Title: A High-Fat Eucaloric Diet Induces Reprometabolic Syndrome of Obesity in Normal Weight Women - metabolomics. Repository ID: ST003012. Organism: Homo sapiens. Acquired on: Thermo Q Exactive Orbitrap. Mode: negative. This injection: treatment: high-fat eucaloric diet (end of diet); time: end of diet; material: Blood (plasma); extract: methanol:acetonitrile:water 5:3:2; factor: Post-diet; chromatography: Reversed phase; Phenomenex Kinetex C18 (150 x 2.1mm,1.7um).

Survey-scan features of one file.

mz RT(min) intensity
196.992 1.48 2.0e4
750.925 1.48 1.6e4
677.907 1.48 1.5e4
508.986 1.49 2.5e5
523.001 1.49 1.2e5
605.005 1.49 4.0e4
780.937 1.49 3.3e4
736.910 1.49 3.3e4
672.992 1.49 3.3e4
464.959 1.49 2.5e4
141.023 1.49 1.6e4
373.011 1.50 3.5e5
440.998 1.50 3.2e5
576.973 1.50 1.7e5
726.965 1.50 3.6e4
181.009 1.50 1.2e5
113.980 1.50 1.0e5
210.007 1.50 5.6e4
874.844 1.50 3.2e4
860.827 1.50 3.2e4
633.907 1.50 2.6e4
306.027 1.50 2.6e4
687.879 1.50 2.2e4
605.877 1.50 1.9e4
99.005 1.51 2.2e5
469.029 1.51 3.8e4
810.925 1.51 1.3e4
387.027 1.51 1.1e5
331.000 1.51 7.2e4
768.880 1.51 6.2e4
588.877 1.51 6.1e4
495.974 1.51 6.0e4
754.865 1.51 5.5e4
782.895 1.51 4.5e4
537.017 1.51 3.9e4
565.919 1.51 3.0e4
740.848 1.51 2.9e4
742.938 1.51 2.9e4
538.883 1.51 2.9e4
756.954 1.51 2.3e4
